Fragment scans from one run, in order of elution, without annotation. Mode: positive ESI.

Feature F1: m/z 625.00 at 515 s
200.2024:100 88.0759:29 201.2044:25 102.0915:24 330.3363:22 423.1984:13 357.2027:12 621.4178:11 116.1071:9 547.3452:7 429.1880:7 219.1744:7 284.1536:5 331.3399:4

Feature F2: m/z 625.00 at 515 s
200.2022:100 330.3364:32 88.0758:27 201.2042:23 102.0914:22 423.1986:17 357.2026:14 621.4177:9 116.1072:8 547.3444:7 331.3398:7 429.1879:6 219.1743:4 105.0700:4

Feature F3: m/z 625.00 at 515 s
200.2020:100 330.3363:38 88.0759:24 201.2043:21 102.0915:21 423.1986:20 357.2030:14 621.4176:8 331.3397:8 116.1071:7 547.3444:7 429.1883:5 105.0700:5 133.0874:5

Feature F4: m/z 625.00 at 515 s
200.2016:100 330.3364:40 423.1986:23 88.0759:20 201.2043:18 102.0915:17 357.2032:14 621.4174:8 331.3398:8 547.3450:8 105.0700:8 116.1071:6 133.0868:6 429.1886:5

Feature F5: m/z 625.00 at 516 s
200.2012:100 330.3365:40 423.1990:23 88.0760:16 201.2048:15 102.0916:14 496.2639:12 105.0702:12 357.2031:11 133.0868:10 621.4183:10 547.3451:9 513.3395:8 331.3395:8

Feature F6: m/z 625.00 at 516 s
200.2013:100 330.3364:42 496.2638:32 423.1989:26 105.0702:25 133.0867:20 496.7658:17 513.3393:16 621.4172:15 547.3454:14 211.1119:14 88.0759:14 201.2048:13 343.1316:13

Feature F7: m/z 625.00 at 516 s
200.2012:100 496.2636:82 105.0702:59 330.3353:48 133.0867:45 496.7655:42 343.1320:38 211.1118:34 513.3389:32 423.1991:31 621.4174:26 547.3444:26 296.2013:25 177.1120:23

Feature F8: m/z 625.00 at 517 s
496.2634:100 105.0702:84 343.1316:61 200.2012:58 133.0865:58 496.7664:54 211.1123:53 429.1893:40 513.3386:34 330.3344:34 621.4174:30 296.2006:30 177.1127:29 547.3445:29

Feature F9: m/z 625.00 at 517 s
105.0702:100 496.2639:100 343.1313:82 211.1118:74 518.2758:63 133.0867:58 429.1884:55 496.7651:49 296.2010:40 337.1145:39 200.2013:37 621.4167:37 518.7782:34 295.1692:31

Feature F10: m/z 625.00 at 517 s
518.2765:100 105.0701:91 343.1317:77 211.1120:74 518.7788:56 133.0868:55 429.1879:48 496.2628:46 295.1695:39 430.2222:37 337.1144:34 296.1998:31 177.1126:30 277.1588:26

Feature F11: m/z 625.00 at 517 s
518.2764:100 105.0701:74 211.1122:67 343.1311:54 518.7786:52 133.0869:49 295.1693:42 323.1618:41 430.2216:34 277.1597:33 429.1881:33 239.1068:27 262.1351:24 177.1123:24

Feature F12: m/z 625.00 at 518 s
323.1619:100 518.2764:97 211.1118:69 105.0701:68 518.7781:52 295.1694:50 343.1313:46 133.0866:45 283.1696:40 265.1598:39 277.1587:39 189.0900:37 430.2233:35 262.1357:33

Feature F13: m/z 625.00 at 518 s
323.1618:100 518.2767:38 283.1696:38 189.0899:37 265.1591:35 211.1118:33 105.0701:29 227.1071:27 295.1691:25 518.7786:21 277.1589:21 343.1318:21 324.1653:20 301.1803:20

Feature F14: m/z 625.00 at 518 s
323.1617:100 283.1695:38 189.0905:37 265.1588:35 227.1068:27 324.1650:20 301.1800:20 211.1116:18 105.0701:15 518.2769:14 295.1690:12 175.0760:11 343.1314:11 277.1591:11

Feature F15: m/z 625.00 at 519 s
323.1620:100 283.1696:41 189.0909:40 265.1591:36 227.1070:28 301.1804:22 324.1651:21 175.0759:12 540.2899:12 211.1118:11 105.0702:11 171.0805:10 284.1731:8 165.0707:8

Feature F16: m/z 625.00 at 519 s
323.1625:100 189.0909:48 283.1696:48 265.1591:43 227.1070:33 301.1803:25 324.1666:15 175.0757:14 540.2898:13 171.0805:12 105.0701:10 284.1732:10 266.1624:9 165.0704:9

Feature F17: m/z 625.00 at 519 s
323.1619:100 189.0908:45 283.1693:45 265.1590:42 227.1068:31 301.1800:24 324.1662:15 175.0758:14 171.0804:11 540.2889:10 284.1731:9 105.0702:9 266.1628:8 128.0620:8

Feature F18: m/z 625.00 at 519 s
323.1623:100 189.0911:41 283.1699:40 265.1592:36 227.1072:28 301.1805:22 324.1650:16 175.0758:12 171.0806:10 284.1736:8 540.2900:8 266.1630:8 105.0703:7 128.0624:7

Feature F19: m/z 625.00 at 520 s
323.1617:100 189.0910:39 283.1694:38 265.1589:35 227.1069:27 301.1798:21 324.1659:14 175.0756:12 171.0805:10 284.1729:8 105.0703:7 266.1624:7 128.0621:7 165.0705:7

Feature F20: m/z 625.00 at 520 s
323.1620:100 189.0910:32 283.1697:32 265.1591:29 227.1071:22 301.1801:17 324.1657:15 175.0758:10 171.0806:8 562.3029:8 105.0701:7 284.1731:6 266.1628:6 165.0708:6

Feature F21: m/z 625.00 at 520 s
323.1620:100 283.1696:39 189.0910:39 265.1591:34 227.1069:27 324.1651:21 301.1802:21 562.3029:16 105.0701:13 175.0757:12 511.2512:11 171.0804:10 562.8045:9 474.2505:9

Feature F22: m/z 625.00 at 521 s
323.1617:100 283.1696:35 189.0907:35 265.1592:31 227.1070:25 562.3026:22 474.2507:20 105.0702:20 301.1801:19 324.1652:19 511.2512:18 562.8047:13 175.0758:11 474.7526:10

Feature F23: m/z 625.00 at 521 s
323.1618:100 474.2504:44 105.0701:37 189.0908:35 283.1695:34 511.2515:34 562.3027:33 265.1591:31 227.1070:25 474.7530:23 584.3153:19 562.8044:19 324.1646:19 301.1802:17

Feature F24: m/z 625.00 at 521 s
323.1619:100 474.2503:86 105.0702:74 511.2512:69 584.3160:63 474.7526:43 562.3029:41 584.8174:38 189.0905:38 283.1699:34 133.0871:33 265.1594:33 227.1073:28 423.1993:28

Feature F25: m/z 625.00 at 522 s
584.3162:100 105.0702:82 511.2513:80 474.2509:78 584.8177:60 323.1621:50 496.2639:44 474.7532:39 133.0869:35 622.4252:28 423.1992:27 562.3030:26 211.1121:25 343.1316:25

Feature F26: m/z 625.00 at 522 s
584.3151:100 496.2632:84 105.0700:83 511.2510:77 584.8171:61 474.2501:50 496.7646:44 133.0866:38 211.1120:29 622.4235:25 474.7517:25 323.1611:22 585.3184:22 601.3909:20

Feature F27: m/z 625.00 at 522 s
496.2633:100 105.0701:68 584.3162:65 511.2516:59 496.7656:53 584.8176:40 606.3294:31 133.0867:29 211.1119:25 474.2505:22 622.4247:21 606.8309:18 601.3914:18 121.0647:17

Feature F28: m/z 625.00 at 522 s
496.2634:100 105.0701:58 496.7659:54 511.2518:47 606.3289:43 584.3154:36 298.3469:30 133.0866:27 606.8304:27 211.1120:23 622.4255:23 584.8178:22 497.2681:17 601.3906:16

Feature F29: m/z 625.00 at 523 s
496.2632:100 105.0702:58 606.3286:57 496.7657:53 511.2510:48 298.3470:44 606.8301:34 622.4241:29 215.1066:26 133.0868:26 211.1118:22 584.3153:21 518.2764:20 497.2669:17

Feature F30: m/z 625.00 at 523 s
496.2634:100 215.1066:90 606.3289:79 105.0700:74 511.2512:63 298.3470:56 518.2761:55 496.7654:52 606.8306:49 334.1537:47 622.4243:38 133.0865:32 518.7783:29 211.1118:28

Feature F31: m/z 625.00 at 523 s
215.1066:100 334.1537:56 518.2764:53 105.0701:37 511.2510:36 496.2635:35 606.3287:34 518.7784:29 214.0988:28 461.0582:26 298.3469:24 335.1595:21 606.8305:21 496.7654:17

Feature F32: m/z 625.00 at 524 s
215.1066:100 334.1536:55 518.2767:42 214.0988:29 461.0578:26 518.7783:23 105.0699:22 511.2514:21 335.1589:18 200.0832:17 216.1100:15 606.3285:13 333.1465:13 98.0727:11

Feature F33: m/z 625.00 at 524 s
215.1066:100 334.1533:56 518.2761:35 461.0580:30 214.0988:29 518.7779:18 200.0832:18 335.1583:17 105.0700:16 216.1098:15 511.2511:14 333.1464:12 98.0727:12 185.0598:9

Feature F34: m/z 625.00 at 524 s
215.1068:100 334.1538:58 214.0991:30 461.0580:30 518.2767:26 200.0833:18 216.1102:16 335.1585:16 518.7786:14 333.1463:13 105.0701:13 98.0728:12 511.2511:10 185.0598:9

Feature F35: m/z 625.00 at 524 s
215.1067:100 334.1536:57 461.0582:32 214.0990:31 518.2764:20 200.0832:19 216.1099:16 335.1582:15 540.2892:14 98.0729:12 333.1465:12 105.0704:12 518.7780:11 185.0597:9

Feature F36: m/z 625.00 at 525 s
215.1067:100 334.1537:59 461.0580:31 214.0992:30 540.2897:28 200.0834:18 335.1585:16 518.2770:16 216.1101:16 540.7913:15 105.0701:13 333.1463:13 98.0728:12 185.0599:9

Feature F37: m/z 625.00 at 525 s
215.1066:100 334.1537:55 540.2897:46 214.0991:29 461.0578:27 540.7914:27 105.0701:17 200.0833:17 216.1101:15 335.1583:14 333.1465:12 98.0728:11 518.2766:10 133.0867:9

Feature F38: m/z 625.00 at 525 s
215.1067:100 540.2894:77 334.1538:56 540.7910:43 214.0990:28 461.0579:26 105.0700:26 187.1117:17 200.0833:16 335.1588:15 216.1100:15 133.0869:14 541.2924:14 333.1465:13

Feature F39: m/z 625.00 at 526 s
540.2897:100 215.1067:80 540.7913:57 334.1543:47 187.1119:47 562.3029:40 105.0701:36 562.8051:24 214.0993:22 461.0583:20 133.0867:20 511.2517:19 541.2922:18 315.1953:17

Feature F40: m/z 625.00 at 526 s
187.1119:100 562.3028:98 540.2899:95 562.8049:60 540.7916:53 215.1068:53 105.0701:48 315.1957:36 511.2518:34 334.1559:31 294.1862:29 133.0867:28 211.1105:23 563.3067:21

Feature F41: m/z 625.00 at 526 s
562.3025:100 187.1117:93 562.8044:60 540.2896:38 315.1955:37 105.0700:34 511.2508:27 294.1852:27 211.1107:25 540.7914:22 133.0870:21 269.1905:20 563.3049:20 337.1772:17

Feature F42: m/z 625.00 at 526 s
562.3027:100 187.1119:80 562.8044:57 269.1901:41 315.1955:31 211.1112:31 105.0703:29 294.1861:26 337.1776:24 511.2509:20 563.3060:20 297.1852:18 133.0867:18 479.2763:17

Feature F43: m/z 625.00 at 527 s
269.1901:100 562.3025:76 187.1120:59 562.8041:44 337.1772:42 211.1112:35 297.1854:28 584.3154:27 105.0702:25 315.1955:23 294.1859:22 270.1937:21 343.1317:19 479.2762:18

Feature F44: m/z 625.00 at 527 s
269.1902:100 337.1772:41 297.1849:24 562.3024:21 270.1936:21 584.3155:19 211.1114:16 187.1118:16 562.8044:13 584.8173:12 285.1847:12 105.0699:10 343.1316:10 239.1432:9

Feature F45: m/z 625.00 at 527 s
269.1908:100 337.1774:66 297.1852:35 285.1852:21 584.3157:21 211.1117:15 313.1801:14 338.1809:14 173.0963:13 584.8176:13 270.1938:12 239.1433:12 343.1310:9 562.3021:9

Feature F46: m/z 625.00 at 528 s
269.1905:100 337.1776:50 297.1852:26 270.1949:19 285.1852:18 338.1810:11 313.1801:11 173.0959:10 584.3156:10 239.1435:8 211.1115:6 584.8179:6 298.1888:6 267.1746:6

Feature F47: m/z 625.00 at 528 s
269.1903:100 337.1779:38 297.1853:19 270.1942:16 285.1852:15 338.1810:9 313.1801:9 173.0964:9 239.1436:5 267.1745:5 147.0806:5 298.1887:4 584.3166:4 343.1317:4

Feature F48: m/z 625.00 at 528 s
269.1903:100 337.1773:35 270.1942:18 297.1852:17 285.1850:14 313.1798:8 173.0962:7 338.1818:5 267.1747:4 147.0807:4 298.1885:4 239.1432:4 185.0962:3 213.1276:3

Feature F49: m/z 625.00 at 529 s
269.1898:100 337.1769:40 270.1930:19 297.1851:15 285.1849:12 313.1797:7 173.0962:6 338.1817:6 267.1745:4 147.0806:4 298.1886:3 606.3288:3 239.1432:3 359.1591:3

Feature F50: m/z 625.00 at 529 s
269.1902:100 337.1775:29 270.1942:17 297.1849:15 285.1850:12 313.1798:8 338.1807:7 173.0962:6 606.3291:4 267.1745:4 147.0806:4 298.1883:3 359.1591:3 606.8307:2

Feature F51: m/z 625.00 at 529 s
269.1904:100 337.1776:28 270.1936:17 297.1851:14 285.1852:12 313.1799:8 338.1808:6 606.3290:5 173.0963:5 267.1744:4 147.0807:4 511.2513:3 606.8309:3 298.1884:3

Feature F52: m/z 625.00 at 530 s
269.1904:100 337.1774:28 270.1945:18 297.1852:14 285.1852:12 313.1800:8 511.2506:7 606.3297:6 338.1804:5 173.0960:4 267.1748:4 147.0807:4 606.8306:4 298.1884:3

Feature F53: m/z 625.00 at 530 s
269.1901:100 337.1774:47 511.2511:27 297.1852:27 285.1851:20 270.1936:20 313.1798:15 606.3287:13 327.1570:9 338.1808:9 606.8306:8 213.1276:7 128.0619:7 147.0806:7

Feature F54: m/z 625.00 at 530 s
269.1903:100 511.2513:66 337.1775:52 297.1855:37 327.1568:24 285.1852:24 143.0856:20 270.1941:20 128.0619:19 313.1802:17 213.1272:17 606.3300:15 512.2543:15 323.1964:14

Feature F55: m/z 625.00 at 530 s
511.2510:100 269.1902:73 337.1772:53 297.1852:44 327.1570:42 143.0853:34 128.0619:31 323.1954:30 213.1269:27 440.1076:25 133.0868:24 512.2539:23 211.1108:22 262.2168:22

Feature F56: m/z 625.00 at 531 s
511.2514:100 337.1774:44 327.1572:42 297.1855:40 269.1901:38 323.1965:35 143.0854:34 440.1081:32 128.0621:30 133.0873:25 211.1113:25 250.2167:25 262.2163:24 213.1275:23

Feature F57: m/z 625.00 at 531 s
511.2514:100 337.1769:43 297.1852:42 387.2709:41 327.1572:38 323.1965:37 440.1082:33 128.0620:29 269.1915:28 211.1111:27 250.2170:27 143.0854:27 262.2172:26 224.1082:25

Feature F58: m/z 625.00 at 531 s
511.2515:100 387.2713:68 337.1772:45 297.1855:41 327.1572:34 440.1082:30 225.0926:29 250.2168:28 323.1970:28 262.2169:27 211.1115:25 224.1081:25 128.0619:25 512.2544:24

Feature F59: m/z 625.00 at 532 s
511.2510:100 387.2712:84 337.1772:39 297.1848:35 327.1569:33 225.0921:27 250.2164:24 512.2546:23 262.2168:22 211.1114:22 128.0620:21 133.0863:19 224.1074:18 440.1082:17

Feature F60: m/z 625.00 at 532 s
511.2518:100 387.2717:90 327.1569:35 337.1775:32 297.1852:31 512.2547:23 250.2167:21 262.2167:20 128.0621:20 225.0916:19 211.1121:18 388.2746:16 133.0876:15 269.1917:13

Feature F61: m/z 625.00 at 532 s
511.2516:100 387.2721:82 327.1575:43 337.1776:30 297.1857:28 512.2556:25 128.0621:22 262.2172:18 250.2173:17 437.2156:17 211.1121:17 388.2753:15 225.0922:14 143.0854:13

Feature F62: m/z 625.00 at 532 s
511.2515:100 387.2714:64 327.1566:54 337.1776:28 297.1855:28 128.0622:25 512.2546:23 437.2154:22 250.2170:17 262.2167:17 211.1120:16 143.0854:15 339.1587:12 388.2745:12

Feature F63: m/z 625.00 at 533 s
511.2515:100 327.1572:72 387.2717:52 128.0620:31 337.1778:30 297.1854:29 437.2151:29 512.2549:23 143.0855:20 262.2168:20 211.1123:19 250.2169:18 115.0547:17 333.1472:15

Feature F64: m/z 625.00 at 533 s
511.2516:100 327.1570:88 128.0621:39 437.2149:38 337.1773:35 387.2715:34 297.1853:33 143.0852:24 211.1109:24 512.2546:23 262.2171:23 165.0701:22 294.1860:22 250.2168:21

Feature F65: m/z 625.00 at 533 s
327.1569:100 511.2510:92 283.2631:59 294.1857:50 128.0621:47 437.2150:42 337.1771:39 297.1852:37 165.0701:29 115.0544:26 253.1590:26 213.0906:25 211.1105:25 143.0850:25

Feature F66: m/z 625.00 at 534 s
283.2636:100 327.1568:78 294.1854:77 511.2514:67 299.1651:38 128.0623:37 437.2150:32 297.1855:31 337.1779:31 213.0912:29 165.0701:27 295.1855:24 253.1593:23 211.1100:23

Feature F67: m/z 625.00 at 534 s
283.2632:100 294.1854:93 299.1645:60 511.2511:47 327.1566:47 295.1863:25 367.1550:24 213.0915:24 128.0621:23 337.1772:23 297.1850:22 165.0704:21 402.3571:20 211.1091:20

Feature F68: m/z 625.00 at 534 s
294.1855:100 283.2632:80 299.1644:80 511.2511:36 327.1569:27 295.1872:25 367.1545:22 297.1855:17 213.0917:17 337.1777:17 402.3577:17 300.1678:16 211.1082:16 284.2663:15

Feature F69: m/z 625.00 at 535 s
294.1854:100 299.1645:99 283.2631:52 511.2511:29 295.1870:26 300.1681:19 367.1548:19 327.1570:16 337.1770:14 297.1852:14 431.2971:14 211.1079:14 261.1510:12 213.0914:12

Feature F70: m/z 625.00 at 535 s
299.1645:100 294.1854:84 283.2634:27 511.2512:23 295.1862:22 300.1680:20 431.2981:18 367.1539:14 337.1779:12 297.1855:12 211.1072:12 261.1512:11 276.1748:10 248.1435:10

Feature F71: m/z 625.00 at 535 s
299.1644:100 294.1856:74 431.2978:23 511.2516:20 295.1853:20 300.1681:19 283.2635:13 337.1776:12 367.1542:12 270.3162:11 297.1851:11 211.1074:10 261.1510:9 248.1433:8

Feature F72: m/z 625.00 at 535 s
299.1644:100 294.1854:65 431.2978:26 511.2509:20 300.1677:18 295.1841:18 337.1777:15 270.3155:14 297.1852:13 367.1559:12 211.1078:10 261.1508:8 276.1750:7 248.1433:7

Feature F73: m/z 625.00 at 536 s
299.1643:100 294.1853:61 431.2976:33 337.1774:33 511.2513:23 319.1665:21 270.3154:19 300.1678:19 295.1822:19 297.1851:18 227.1064:14 343.2238:12 209.0986:11 211.1096:11

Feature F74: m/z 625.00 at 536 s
337.1775:100 299.1647:91 319.1668:65 294.1858:55 431.2980:37 227.1069:35 297.1856:30 511.2513:29 209.0974:24 270.3159:23 343.2248:23 338.1813:20 295.1802:19 189.0907:18

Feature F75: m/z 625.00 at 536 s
337.1773:100 319.1668:50 227.1069:24 299.1648:23 338.1812:21 189.0909:19 285.1851:18 209.0967:17 297.1855:16 294.1855:14 511.2514:11 431.2973:11 320.1701:10 343.2240:10

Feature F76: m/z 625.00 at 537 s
337.1774:100 319.1668:36 338.1807:23 285.1851:20 189.0909:20 227.1068:18 209.0963:12 229.1225:10 297.1852:10 320.1700:7 620.4091:6 299.1655:6 511.2512:5 165.0698:5

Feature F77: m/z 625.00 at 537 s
337.1778:100 319.1670:32 285.1853:28 189.0910:27 338.1820:18 227.1069:16 229.1227:13 209.0963:12 297.1854:9 320.1700:7 175.0755:6 171.0807:6 128.0621:6 286.1888:6

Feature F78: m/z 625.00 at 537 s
337.1772:100 285.1852:24 189.0910:24 319.1668:18 338.1809:17 229.1224:12 227.1069:10 209.0961:7 175.0755:6 297.1853:6 171.0805:5 286.1888:5 128.0622:5 267.1747:5

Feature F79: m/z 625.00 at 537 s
337.1773:100 189.0910:22 285.1853:21 338.1807:18 319.1669:11 229.1225:11 227.1069:7 175.0754:6 171.0804:5 209.0962:5 286.1888:5 267.1747:4 128.0619:4 297.1851:4

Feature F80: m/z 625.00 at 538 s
337.1774:100 189.0910:21 338.1815:19 285.1853:18 229.1224:10 319.1670:7 175.0754:5 171.0804:5 281.1901:5 227.1070:5 286.1886:4 128.0621:4 267.1746:4 211.1115:4

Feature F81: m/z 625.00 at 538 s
337.1776:100 189.0912:19 338.1809:17 285.1855:16 229.1226:9 281.1902:6 175.0756:5 171.0805:5 319.1672:4 128.0621:4 267.1747:4 286.1887:4 211.1119:4 227.1071:3

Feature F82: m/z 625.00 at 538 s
337.1774:100 338.1813:20 189.0911:18 285.1857:16 229.1225:9 281.1902:7 175.0754:5 171.0806:4 128.0622:4 267.1747:4 286.1888:4 211.1117:4 332.3313:3 319.1671:3

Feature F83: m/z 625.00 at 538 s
337.1772:100 338.1809:18 189.0910:16 285.1855:15 281.1902:8 229.1223:8 332.3313:6 175.0753:4 171.0803:4 211.1118:4 128.0619:4 267.1746:3 439.2303:3 286.1887:3

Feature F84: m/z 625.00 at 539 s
337.1779:100 338.1804:18 189.0909:16 285.1852:15 281.1902:10 332.3311:8 229.1224:8 439.2299:5 175.0753:4 171.0804:4 211.1116:4 240.2689:4 128.0620:3 91.0544:3

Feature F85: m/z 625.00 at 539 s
337.1775:100 338.1823:17 285.1851:14 189.0908:13 332.3312:10 281.1900:10 229.1222:6 439.2298:6 284.3313:5 240.2687:4 211.1115:4 91.0545:4 128.0621:3 175.0752:3

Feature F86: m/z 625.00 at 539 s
337.1775:100 338.1809:17 285.1854:13 189.0911:12 332.3314:11 281.1904:11 284.3316:11 439.2302:8 294.1855:8 229.1226:6 240.2690:5 211.1110:4 91.0544:4 128.0622:4

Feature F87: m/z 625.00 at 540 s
337.1770:100 294.1850:49 284.3311:35 338.1806:22 281.1898:21 439.2295:21 332.3308:20 285.1848:20 189.0905:19 295.1875:12 211.1097:10 229.1222:9 240.2684:9 297.1855:8

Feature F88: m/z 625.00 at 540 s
294.1853:100 337.1770:53 284.3311:34 295.1878:24 439.2294:20 281.1902:14 332.3310:12 338.1807:11 285.1849:10 211.1068:9 316.1673:9 189.0908:9 297.1857:8 208.1124:7

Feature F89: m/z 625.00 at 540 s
294.1855:100 284.3313:25 337.1772:24 295.1896:17 439.2298:16 316.1672:14 208.1122:9 211.1040:9 281.1906:8 276.1748:8 210.0920:7 327.1569:7 297.1858:7 220.1119:7

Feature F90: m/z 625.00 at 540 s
294.1854:100 295.1900:22 316.1673:14 284.3314:11 439.2299:10 337.1773:9 208.1122:9 211.1023:7 276.1747:7 210.0919:6 327.1568:6 220.1124:6 519.3495:5 297.1863:4

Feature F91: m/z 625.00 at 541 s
294.1850:100 295.1888:20 316.1670:12 208.1122:7 439.2302:7 276.1750:6 211.1012:5 284.3314:5 210.0918:5 327.1567:5 220.1121:5 337.1771:4 519.3501:4 226.1229:3

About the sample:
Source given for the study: cover crops
Preparation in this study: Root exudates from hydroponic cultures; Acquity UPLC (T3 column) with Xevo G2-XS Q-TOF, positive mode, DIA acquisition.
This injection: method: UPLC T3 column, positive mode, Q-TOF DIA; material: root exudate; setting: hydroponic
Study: CoverCrop RootExudates LCMS/MS DIA
Repository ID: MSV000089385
